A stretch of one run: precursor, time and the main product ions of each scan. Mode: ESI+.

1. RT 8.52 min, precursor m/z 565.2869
m/e Relative
88.075 0.18
105.034 0.18
133.101 0.17
211.115 0.15
225.131 0.20
225.164 0.15
237.165 0.33
253.161 0.26
265.159 0.32
267.173 0.66
295.170 0.98
296.174 0.33
313.183 0.24
337.178 0.50
338.182 0.17
503.276 1.00
504.276 0.48
565.280 0.20

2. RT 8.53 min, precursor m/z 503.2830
m/e Relative
105.034 0.07
133.103 0.12
189.091 0.06
195.119 0.05
209.132 0.05
237.166 0.08
253.156 0.12
265.159 0.08
267.175 0.22
277.162 0.06
285.184 0.07
295.170 0.56
296.173 0.06
313.176 0.18
337.178 1.00
338.182 0.22
355.189 0.07
383.221 0.05

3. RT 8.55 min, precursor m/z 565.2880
m/e Relative
88.076 0.21
105.032 0.19
133.101 0.17
173.098 0.19
177.129 0.21
195.119 0.13
237.167 0.37
253.158 0.34
265.157 0.25
267.175 0.43
277.159 0.17
295.170 1.00
296.172 0.18
313.178 0.20
337.177 0.31
503.273 0.70
504.275 0.38
565.280 0.20

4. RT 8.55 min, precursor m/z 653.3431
m/e Relative
105.033 0.20
133.103 0.22
181.104 0.10
195.116 0.13
209.132 0.08
225.128 0.08
225.164 0.08
237.165 0.24
253.159 0.35
265.161 0.12
267.176 0.40
277.159 0.10
285.185 0.10
295.170 1.00
296.173 0.19
313.180 0.22
417.204 0.15
505.258 0.11

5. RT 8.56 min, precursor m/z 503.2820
m/e Relative
133.102 0.07
189.090 0.04
195.118 0.04
197.083 0.04
237.165 0.07
239.095 0.04
253.158 0.07
265.158 0.05
267.174 0.11
277.160 0.06
285.185 0.05
295.171 0.33
296.174 0.05
313.177 0.15
337.178 0.60
338.181 0.11
355.190 0.05
503.276 1.00

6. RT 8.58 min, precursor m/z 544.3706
m/e Relative
207.118 0.04
239.181 0.02
267.175 0.05
277.162 0.03
285.187 0.04
295.172 0.16
296.176 0.04
313.180 1.00
314.184 0.22
337.178 0.03
357.187 0.05
503.274 0.07
504.283 0.03
527.336 0.03

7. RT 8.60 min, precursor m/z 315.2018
m/e Relative
109.101 0.14
123.080 0.10
137.061 0.12
137.097 0.12
173.097 0.09
173.135 0.09
175.114 0.09
191.144 0.13
201.130 0.12
209.134 0.11
219.141 0.14
251.179 0.10
255.138 0.08
269.191 0.17
279.175 0.09
287.204 0.09
297.186 1.00
298.190 0.26

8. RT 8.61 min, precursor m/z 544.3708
m/e Relative
207.120 0.03
225.128 0.02
227.109 0.02
239.142 0.03
253.123 0.04
267.176 0.08
277.161 0.03
285.185 0.04
295.173 0.23
296.174 0.03
313.180 1.00
314.186 0.25
337.177 0.05
357.186 0.10
503.276 0.14
504.281 0.04
527.334 0.03
528.354 0.02

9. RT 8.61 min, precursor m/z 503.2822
m/e Relative
105.034 0.04
133.101 0.07
197.084 0.10
209.133 0.04
237.167 0.06
253.151 0.12
265.160 0.05
267.175 0.15
277.159 0.05
285.188 0.05
295.171 0.37
296.174 0.06
313.177 0.22
314.182 0.04
337.178 0.56
338.182 0.12
417.207 0.06
503.277 1.00

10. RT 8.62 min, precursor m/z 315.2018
m/e Relative
107.085 0.07
109.101 0.11
123.046 0.10
123.080 0.11
137.061 0.08
137.097 0.13
171.119 0.07
173.135 0.09
201.130 0.12
209.136 0.07
219.141 0.11
251.180 0.07
255.138 0.07
269.192 0.19
279.175 0.08
287.202 0.09
297.187 1.00
298.188 0.13

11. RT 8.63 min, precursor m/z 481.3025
m/e Relative
107.049 0.10
149.097 0.27
159.083 0.07
173.097 0.06
201.129 0.06
209.135 0.07
211.112 0.09
219.141 0.05
251.182 0.08
253.160 0.05
255.138 0.06
269.192 0.10
279.175 0.11
297.186 0.49
298.191 0.11
315.196 0.39
316.200 0.11
481.296 1.00

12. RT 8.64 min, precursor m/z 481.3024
m/e Relative
107.049 0.17
149.097 0.54
159.081 0.16
161.098 0.12
173.097 0.12
201.130 0.11
209.133 0.14
211.114 0.22
241.125 0.10
251.180 0.15
253.159 0.10
255.139 0.11
269.191 0.27
279.175 0.28
297.187 1.00
298.190 0.21
315.196 0.80
316.200 0.18

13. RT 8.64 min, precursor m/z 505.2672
m/e Relative
105.033 0.14
133.101 0.19
195.119 0.10
237.166 0.19
253.159 0.17
265.161 0.13
267.176 0.44
277.160 0.12
285.186 0.17
295.170 0.96
296.174 0.24
313.180 0.33
337.178 0.76
338.182 0.25
417.206 0.14
503.277 1.00
503.334 0.15
505.264 0.20

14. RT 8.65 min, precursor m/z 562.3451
m/e Relative
133.103 0.15
173.097 0.92
177.128 0.16
195.121 0.16
237.166 0.31
253.159 0.29
263.183 0.14
265.158 0.21
267.174 0.42
281.191 0.43
295.171 1.00
309.187 0.19
313.182 0.30
337.179 0.33
397.239 0.21
485.289 0.13
503.275 0.86
504.281 0.20

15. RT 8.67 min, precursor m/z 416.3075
m/e Relative
125.062 0.03
135.045 0.04
153.056 0.34
154.058 0.03
155.073 0.05
171.067 0.79
172.068 0.13
189.077 0.04
190.073 0.03
227.129 1.00
228.132 0.17
229.143 0.04
283.194 0.03
284.190 0.04
302.202 0.02
339.252 0.09
340.259 0.05
399.275 0.03

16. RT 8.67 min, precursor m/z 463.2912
m/e Relative
107.049 0.38
135.122 0.06
149.097 1.00
150.102 0.06
151.115 0.54
229.122 0.09
241.126 0.06
253.159 0.07
255.142 0.07
269.192 0.91
270.194 0.18
297.187 0.43
298.186 0.08
417.281 0.14
419.294 0.06
445.272 0.19
446.272 0.07
463.285 0.26

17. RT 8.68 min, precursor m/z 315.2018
m/e Relative
109.101 0.12
123.045 0.14
123.081 0.15
137.060 0.13
137.097 0.14
161.098 0.10
173.097 0.09
173.133 0.10
175.115 0.09
201.131 0.16
209.134 0.09
219.140 0.12
227.146 0.10
269.189 0.15
279.175 0.10
287.201 0.12
297.186 1.00
298.190 0.28

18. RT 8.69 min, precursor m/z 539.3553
m/e Relative
107.050 0.05
149.097 0.09
151.112 0.10
225.129 0.05
237.129 0.08
251.145 0.10
251.186 0.04
253.127 0.05
267.174 0.11
269.192 0.05
277.159 0.07
279.177 0.35
280.176 0.06
295.168 0.27
297.187 0.08
313.180 1.00
314.182 0.08
523.301 0.05

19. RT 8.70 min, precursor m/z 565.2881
m/e Relative
88.074 0.17
237.165 0.16
253.159 0.19
265.160 0.15
267.173 0.20
295.169 0.46
313.179 0.11
335.163 0.48
336.166 0.12
337.178 0.38
338.182 0.15
383.222 0.13
395.180 0.69
396.184 0.20
503.276 0.86
504.279 0.42
563.295 1.00
565.292 0.17

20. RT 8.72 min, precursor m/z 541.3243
m/e Relative
149.095 0.05
151.112 0.11
207.119 0.04
225.129 0.05
237.127 0.06
249.164 0.05
251.145 0.12
253.121 0.04
267.177 0.10
277.160 0.07
279.172 0.14
285.186 0.04
295.170 0.25
296.172 0.06
297.184 0.04
313.180 1.00
314.183 0.21
355.190 0.04

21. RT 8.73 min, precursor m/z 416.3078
m/e Relative
125.060 0.05
135.046 0.03
153.056 0.30
154.059 0.03
155.070 0.03
171.066 0.75
172.068 0.10
189.078 0.05
209.118 0.02
213.075 0.02
227.129 1.00
228.132 0.11
229.138 0.02
339.252 0.09
340.256 0.02

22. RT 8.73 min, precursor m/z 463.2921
m/e Relative
81.032 0.07
95.048 0.07
107.050 0.16
133.104 0.03
149.097 0.41
151.113 1.00
152.115 0.07
159.082 0.06
229.124 0.09
241.161 0.03
269.190 0.41
270.193 0.06
279.171 0.04
295.170 0.05
297.184 0.19
298.186 0.04
417.280 0.04
445.268 0.05

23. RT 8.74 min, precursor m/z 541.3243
m/e Relative
149.097 0.04
151.112 0.09
207.121 0.04
225.128 0.06
237.130 0.05
249.166 0.05
251.145 0.10
253.123 0.05
267.174 0.08
277.160 0.06
279.175 0.12
280.178 0.04
285.185 0.04
295.170 0.27
296.173 0.06
313.181 1.00
314.184 0.23
355.190 0.04

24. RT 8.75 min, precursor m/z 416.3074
m/e Relative
125.059 0.04
135.044 0.03
153.055 0.29
154.060 0.02
171.067 0.76
172.070 0.08
189.077 0.03
209.119 0.02
227.129 1.00
228.133 0.14
229.140 0.02
339.254 0.09
340.258 0.02

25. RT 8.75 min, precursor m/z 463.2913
m/e Relative
81.032 0.04
95.049 0.10
107.050 0.14
123.119 0.04
133.101 0.08
139.111 0.03
149.098 0.33
150.102 0.05
151.113 1.00
152.116 0.12
229.123 0.03
269.190 0.36
270.194 0.08
295.169 0.08
297.188 0.18
298.185 0.03
445.273 0.04
463.286 0.11

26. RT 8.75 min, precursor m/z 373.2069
m/e Relative
123.044 0.04
123.080 0.09
137.060 0.06
149.098 0.06
159.081 0.05
189.127 0.04
199.114 0.10
217.123 0.38
218.128 0.06
225.126 0.07
267.176 0.07
277.161 0.06
285.188 0.04
295.171 0.35
296.174 0.07
313.181 1.00
314.185 0.20
355.192 0.08

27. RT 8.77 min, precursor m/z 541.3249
m/e Relative
151.112 0.11
207.118 0.06
209.098 0.04
211.114 0.04
225.129 0.06
237.129 0.03
249.166 0.07
251.144 0.12
253.124 0.04
267.176 0.13
277.160 0.09
279.175 0.06
285.184 0.04
295.171 0.32
296.173 0.08
313.181 1.00
314.184 0.23
355.193 0.04

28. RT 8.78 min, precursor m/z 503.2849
m/e Relative
151.112 0.11
189.089 0.05
197.083 0.21
198.088 0.03
199.097 0.04
239.089 0.02
253.144 0.19
255.165 0.03
277.160 0.04
295.172 0.06
313.165 0.12
319.172 0.03
337.178 1.00
337.225 0.06
338.182 0.16
339.190 0.03
355.185 0.04
425.290 0.09

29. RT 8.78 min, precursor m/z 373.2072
m/e Relative
123.081 0.06
135.082 0.03
149.096 0.05
171.119 0.04
189.129 0.04
191.142 0.04
199.114 0.11
217.124 0.35
218.127 0.06
225.129 0.05
253.121 0.06
267.175 0.07
277.161 0.06
295.170 0.39
296.174 0.08
313.181 1.00
314.183 0.19
355.192 0.08

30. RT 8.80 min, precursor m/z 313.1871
m/e Relative
99.044 0.18
123.045 0.23
123.081 0.36
127.039 0.61
163.113 0.24
171.082 0.26
183.107 0.28
191.108 0.21
207.119 0.32
211.114 0.26
225.129 0.42
249.165 0.18
253.124 0.28
267.175 0.47
277.159 0.25
285.185 0.21
295.170 1.00
296.175 0.22

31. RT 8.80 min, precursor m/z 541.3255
m/e Relative
151.112 0.10
207.118 0.06
209.097 0.04
211.114 0.04
225.129 0.07
239.108 0.03
249.165 0.07
251.144 0.13
253.124 0.05
253.159 0.03
267.175 0.12
277.160 0.09
285.186 0.04
295.170 0.32
296.173 0.08
313.182 1.00
314.184 0.22
355.190 0.05

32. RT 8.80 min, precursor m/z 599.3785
m/e Relative
95.089 0.11
123.080 0.19
145.064 0.18
211.115 0.20
213.218 0.12
228.141 0.13
237.133 0.11
239.121 0.12
247.165 0.18
267.179 0.26
270.005 0.13
285.179 0.14
295.172 0.47
297.141 0.17
313.182 0.33
334.166 0.31
538.244 0.19
599.375 1.00

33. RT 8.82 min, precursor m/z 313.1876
m/e Relative
123.081 0.33
127.039 0.42
163.113 0.25
171.082 0.23
183.112 0.22
197.134 0.18
199.113 0.17
207.118 0.28
211.113 0.22
217.125 0.17
225.129 0.37
249.164 0.17
253.123 0.26
267.176 0.44
277.159 0.21
285.186 0.19
295.171 1.00
296.174 0.21

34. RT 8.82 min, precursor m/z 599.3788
m/e Relative
123.080 0.29
132.048 0.28
134.069 0.33
137.096 0.30
177.131 0.50
182.092 0.43
209.130 0.54
225.124 0.53
226.160 0.33
268.169 0.29
268.192 0.29
277.154 0.43
293.150 0.33
296.173 0.33
297.142 0.34
313.177 1.00
334.153 0.40
353.185 0.31

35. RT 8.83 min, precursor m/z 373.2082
m/e Relative
123.045 0.04
123.081 0.07
133.101 0.05
149.096 0.05
189.129 0.05
199.113 0.13
211.113 0.04
217.124 0.35
218.126 0.05
225.129 0.05
253.122 0.07
267.175 0.07
277.160 0.06
295.170 0.40
296.173 0.09
313.181 1.00
314.184 0.21
355.189 0.08

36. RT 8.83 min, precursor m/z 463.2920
m/e Relative
81.033 0.04
83.049 0.03
93.069 0.04
95.049 0.14
107.085 0.03
109.065 0.03
123.117 0.02
133.102 0.15
134.106 0.02
151.113 1.00
152.116 0.11
295.170 0.07
313.180 0.03

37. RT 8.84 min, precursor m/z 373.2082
m/e Relative
123.045 0.05
123.081 0.05
149.097 0.04
171.119 0.04
177.091 0.03
189.129 0.04
199.113 0.10
217.124 0.35
218.128 0.04
225.130 0.05
253.124 0.06
267.176 0.10
277.160 0.06
295.170 0.43
296.174 0.08
313.181 1.00
314.184 0.23
355.192 0.07

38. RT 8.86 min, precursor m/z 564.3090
m/e Relative
201.053 0.03
307.168 0.05
313.184 0.05
314.183 0.04
315.188 0.04
316.189 0.03
335.163 0.53
336.165 0.12
337.168 0.02
353.176 0.03
395.183 1.00
396.186 0.26
397.187 0.03
503.276 0.14
504.280 0.05

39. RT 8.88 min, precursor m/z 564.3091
m/e Relative
191.107 0.02
201.053 0.03
307.167 0.04
313.181 0.06
314.185 0.04
315.189 0.04
316.190 0.03
317.192 0.02
335.163 0.53
336.165 0.13
353.174 0.04
395.183 1.00
396.187 0.27
397.188 0.03
503.277 0.16
504.283 0.04
564.302 0.57

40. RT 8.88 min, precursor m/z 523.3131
m/e Relative
95.049 0.16
133.102 0.12
151.113 0.96
152.117 0.09
171.118 0.17
225.128 0.09
239.180 0.11
249.167 0.18
251.144 0.19
267.176 1.00
268.180 0.18
277.161 0.17
295.171 0.87
296.174 0.18
313.179 0.39
327.196 0.14
355.190 0.11
463.286 0.12

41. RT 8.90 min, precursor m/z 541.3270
m/e Relative
151.113 0.09
207.118 0.05
209.097 0.03
211.113 0.04
225.129 0.06
249.165 0.06
251.145 0.12
253.124 0.05
253.159 0.03
267.176 0.11
277.160 0.09
285.186 0.05
295.171 0.32
296.174 0.07
313.182 1.00
314.184 0.22
315.187 0.03
355.191 0.05

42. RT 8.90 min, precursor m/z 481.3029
m/e Relative
123.081 0.07
151.113 0.34
211.113 0.09
213.128 0.08
225.130 0.07
237.128 0.11
253.123 0.11
255.139 0.16
267.176 0.41
268.178 0.08
277.160 0.14
283.170 0.10
285.186 0.20
295.171 1.00
296.173 0.20
313.181 0.92
314.184 0.19
463.284 0.16

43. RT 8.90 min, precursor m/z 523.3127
m/e Relative
95.049 0.12
133.102 0.14
151.112 0.90
171.118 0.15
197.134 0.12
225.130 0.08
239.182 0.10
249.161 0.11
251.145 0.21
267.176 1.00
268.180 0.18
277.158 0.24
295.170 0.93
296.174 0.20
313.180 0.35
327.198 0.12
355.192 0.10
463.285 0.13

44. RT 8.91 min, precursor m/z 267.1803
m/e Relative
119.085 0.13
159.082 0.11
171.118 0.46
173.095 0.23
183.119 0.19
185.096 0.17
187.119 0.11
197.099 0.12
197.136 0.34
207.121 0.19
210.105 0.12
211.114 1.00
212.117 0.35
223.156 0.10
224.120 0.14
225.126 0.74
239.178 0.50
249.164 0.40

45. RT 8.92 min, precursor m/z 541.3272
m/e Relative
151.113 0.08
207.118 0.05
209.097 0.03
211.114 0.04
225.129 0.06
237.129 0.02
239.108 0.03
249.165 0.06
251.145 0.11
253.124 0.05
267.176 0.10
277.160 0.08
285.186 0.04
295.171 0.30
296.175 0.07
313.182 1.00
314.185 0.20
355.191 0.04

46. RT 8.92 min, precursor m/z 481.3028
m/e Relative
133.102 0.07
151.113 0.36
211.112 0.08
213.128 0.07
225.129 0.11
237.130 0.09
253.123 0.11
255.139 0.17
267.176 0.43
268.178 0.08
277.160 0.17
283.171 0.09
285.187 0.21
295.170 0.99
296.174 0.23
313.181 1.00
314.185 0.21
463.285 0.18

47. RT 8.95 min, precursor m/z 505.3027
m/e Relative
93.069 0.03
95.049 0.10
109.064 0.03
123.116 0.04
133.101 0.09
151.112 1.00
152.117 0.13
249.164 0.11
250.170 0.05
267.178 0.07
277.160 0.45
278.165 0.13
295.169 0.10
296.173 0.03
337.174 0.06
355.192 0.07
445.270 0.14
446.273 0.04

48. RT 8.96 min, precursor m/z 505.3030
m/e Relative
93.070 0.04
95.049 0.13
107.087 0.04
133.103 0.23
151.113 1.00
152.118 0.08
197.088 0.04
198.090 0.05
221.096 0.05
249.168 0.13
267.175 0.05
277.160 0.50
278.162 0.08
295.166 0.12
337.181 0.04
427.307 0.05
445.274 0.13
446.277 0.04

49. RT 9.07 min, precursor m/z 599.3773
m/e Relative
93.071 0.06
121.100 0.12
173.096 0.07
195.117 0.07
199.113 0.07
213.132 0.06
227.112 0.12
235.115 0.14
239.158 0.06
267.177 0.25
268.186 0.06
277.159 0.31
295.169 1.00
296.170 0.10
313.180 0.25
322.125 0.10
537.244 0.15
597.264 0.11

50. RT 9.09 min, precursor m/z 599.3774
m/e Relative
121.106 0.11
201.091 0.10
211.114 0.12
227.109 0.09
227.144 0.12
239.108 0.09
239.180 0.09
249.168 0.10
267.174 0.23
268.175 0.13
277.158 0.43
278.159 0.13
295.170 1.00
296.175 0.29
313.178 0.32
337.182 0.20
537.253 0.10
597.269 0.21

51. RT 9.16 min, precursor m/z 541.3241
m/e Relative
95.050 0.04
151.113 0.16
207.119 0.10
211.114 0.06
223.108 0.04
225.082 0.10
225.127 0.06
249.168 0.04
251.144 0.17
253.124 0.05
255.136 0.05
267.182 0.08
277.159 0.09
295.169 0.26
296.174 0.04
313.181 1.00
313.229 0.05
314.185 0.15

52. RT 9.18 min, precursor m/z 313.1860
m/e Relative
121.064 0.19
123.044 0.18
123.079 0.27
127.039 0.25
147.117 0.17
149.101 0.17
171.081 0.17
173.096 0.24
187.115 0.20
191.104 0.25
209.135 0.18
211.110 0.21
253.122 0.21
267.174 0.22
279.173 0.19
287.200 0.20
295.172 0.66
297.185 1.00

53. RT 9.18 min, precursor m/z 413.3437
m/e Relative
153.054 0.10
164.107 0.07
171.068 0.16
182.116 0.09
190.087 0.15
208.099 0.09
210.114 1.00
211.114 0.07
226.109 0.10
227.128 0.14
228.124 0.77
229.128 0.11
264.159 0.08
266.176 0.90
267.179 0.16
282.170 0.15
284.187 0.25
396.310 0.14

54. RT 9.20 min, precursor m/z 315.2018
m/e Relative
109.101 0.11
123.045 0.11
133.102 0.11
137.058 0.10
159.082 0.09
161.096 0.12
173.098 0.11
173.134 0.11
191.143 0.09
195.120 0.11
201.128 0.11
209.133 0.10
219.137 0.12
227.142 0.11
269.190 0.19
287.202 0.11
297.184 1.00
298.189 0.25

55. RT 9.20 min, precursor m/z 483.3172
m/e Relative
151.112 0.55
159.085 0.19
161.097 0.16
173.097 0.17
177.093 0.13
209.134 0.21
211.113 0.31
237.127 0.14
239.144 0.14
251.182 0.19
255.142 0.15
269.190 0.35
279.177 0.26
297.186 1.00
298.188 0.26
301.217 0.13
315.197 0.89
316.199 0.13

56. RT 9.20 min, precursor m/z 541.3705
m/e Relative
123.044 0.05
151.076 0.08
151.115 0.11
159.081 0.05
199.111 0.05
201.131 0.05
225.077 0.26
225.127 0.05
251.146 0.14
252.149 0.06
253.123 0.06
267.173 0.05
277.157 0.09
295.171 0.24
296.179 0.13
313.182 1.00
314.185 0.24
353.201 0.05

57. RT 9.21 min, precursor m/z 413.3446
m/e Relative
153.053 0.07
164.108 0.11
171.068 0.19
182.120 0.15
190.089 0.14
208.096 0.08
210.114 1.00
211.118 0.15
226.106 0.13
227.128 0.17
228.124 0.78
229.127 0.12
266.176 0.75
267.182 0.11
282.171 0.11
284.188 0.26
339.254 0.09
396.313 0.16

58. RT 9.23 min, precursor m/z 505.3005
m/e Relative
191.108 0.01
337.180 0.53
338.183 0.10
339.184 0.01
355.186 0.01
505.293 1.00

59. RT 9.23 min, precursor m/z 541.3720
m/e Relative
123.084 0.04
151.113 0.08
173.068 0.04
197.089 0.06
209.131 0.04
223.112 0.05
225.077 0.30
239.140 0.05
251.143 0.09
267.174 0.10
277.157 0.05
295.171 0.22
313.181 1.00
314.189 0.26
315.193 0.04
355.189 0.08
539.336 0.04
541.364 0.04

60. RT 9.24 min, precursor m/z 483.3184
m/e Relative
151.113 0.41
159.082 0.16
161.097 0.15
173.097 0.15
201.129 0.11
209.135 0.13
211.114 0.22
219.140 0.11
237.129 0.13
251.181 0.15
253.160 0.12
255.142 0.09
269.191 0.25
279.177 0.22
297.186 1.00
298.190 0.20
315.197 0.81
316.200 0.19

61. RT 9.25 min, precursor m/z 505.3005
m/e Relative
191.105 0.01
337.179 0.49
338.183 0.10
339.186 0.01
355.188 0.02
505.293 1.00

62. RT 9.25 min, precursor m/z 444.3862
m/e Relative
95.051 0.07
95.085 0.10
107.084 0.08
151.114 1.00
167.032 0.12
169.048 0.08
173.132 0.18
185.045 0.14
187.063 0.18
209.149 0.08
227.198 0.08
228.199 0.17
244.188 0.11
251.181 0.16
279.175 0.51
297.190 0.14
419.298 0.08
425.385 0.11

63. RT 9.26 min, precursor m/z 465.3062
m/e Relative
95.049 0.11
151.113 1.00
152.116 0.10
185.096 0.11
211.111 0.14
213.132 0.06
229.125 0.06
241.159 0.07
253.160 0.15
255.144 0.09
269.192 0.68
270.194 0.11
279.176 0.17
297.186 0.51
298.187 0.11
369.243 0.07
403.261 0.10
465.300 0.27

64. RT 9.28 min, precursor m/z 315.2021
m/e Relative
109.102 0.14
123.045 0.09
123.081 0.09
137.061 0.09
137.097 0.11
151.077 0.08
161.097 0.09
173.096 0.08
173.133 0.09
191.143 0.08
201.130 0.12
213.129 0.08
219.139 0.12
269.191 0.16
279.174 0.10
287.201 0.12
297.187 1.00
298.191 0.19

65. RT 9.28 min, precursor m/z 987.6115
m/e Relative
337.179 0.18
338.182 0.03
505.293 1.00
506.297 0.33
507.300 0.04

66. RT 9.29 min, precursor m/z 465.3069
m/e Relative
95.049 0.09
151.113 1.00
152.119 0.08
185.097 0.09
211.115 0.10
213.129 0.09
229.125 0.10
241.159 0.06
253.161 0.17
269.192 0.77
270.195 0.13
279.173 0.13
297.186 0.54
298.191 0.11
369.243 0.10
403.260 0.07
447.293 0.08
465.302 0.25

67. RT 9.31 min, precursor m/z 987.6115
m/e Relative
337.179 0.18
338.182 0.03
505.293 1.00
506.296 0.29
507.298 0.05

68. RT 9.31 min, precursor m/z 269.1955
m/e Relative
119.089 0.20
123.082 0.22
135.079 0.17
147.119 0.25
157.103 0.46
159.118 0.21
173.136 0.30
183.121 0.17
195.119 1.00
199.147 0.20
209.132 0.66
210.145 0.20
211.149 0.17
213.127 0.75
227.144 0.32
241.196 0.43
251.180 0.49
252.183 0.16

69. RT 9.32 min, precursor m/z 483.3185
m/e Relative
151.113 0.21
159.082 0.09
161.097 0.07
173.097 0.08
209.134 0.08
211.114 0.12
213.130 0.06
237.129 0.06
251.181 0.08
253.160 0.06
255.139 0.07
269.192 0.14
279.176 0.14
297.186 0.58
298.189 0.12
315.197 0.42
316.200 0.10
483.311 1.00

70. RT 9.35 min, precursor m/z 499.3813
m/e Relative
151.114 0.05
236.129 0.32
237.132 0.03
252.126 0.08
254.140 0.52
255.143 0.12
269.192 0.04
297.186 0.09
298.188 0.04
308.186 0.06
310.202 1.00
311.206 0.20
312.202 0.03
315.197 0.11
422.330 0.13
423.328 0.05
482.342 0.04
499.377 0.06

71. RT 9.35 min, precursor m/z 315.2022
m/e Relative
109.101 0.13
123.044 0.14
123.081 0.13
137.061 0.13
137.097 0.13
159.083 0.10
161.098 0.13
173.134 0.11
175.114 0.09
201.128 0.16
209.134 0.10
213.129 0.10
219.140 0.15
269.191 0.18
279.176 0.12
287.203 0.11
297.187 1.00
298.191 0.24

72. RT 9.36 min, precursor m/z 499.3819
m/e Relative
151.112 0.04
234.117 0.04
236.130 0.36
237.130 0.04
252.124 0.05
254.140 0.56
255.143 0.12
279.177 0.03
297.187 0.10
308.186 0.08
310.202 1.00
311.206 0.24
312.209 0.03
315.197 0.13
422.324 0.18
423.325 0.04
482.344 0.08
483.350 0.04

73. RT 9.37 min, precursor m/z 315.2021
m/e Relative
109.102 0.12
123.044 0.10
123.081 0.09
137.061 0.11
137.097 0.12
161.098 0.14
173.097 0.09
173.135 0.11
201.130 0.16
209.134 0.09
213.129 0.09
219.141 0.13
227.144 0.09
269.190 0.18
279.176 0.11
287.202 0.11
297.187 1.00
298.188 0.22

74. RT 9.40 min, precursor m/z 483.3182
m/e Relative
151.113 0.28
159.081 0.17
161.097 0.12
173.097 0.12
209.134 0.10
211.113 0.18
213.129 0.11
227.145 0.10
237.128 0.10
251.180 0.14
253.161 0.10
255.140 0.11
269.191 0.25
279.175 0.22
297.186 1.00
298.190 0.20
315.196 0.74
316.200 0.14

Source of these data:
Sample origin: Euphorbia myrsinites
Acquired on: Maxis II q-TOF
Preparation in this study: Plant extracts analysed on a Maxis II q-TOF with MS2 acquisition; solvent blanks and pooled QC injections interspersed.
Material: stem
Project: Various plant parts
Accession: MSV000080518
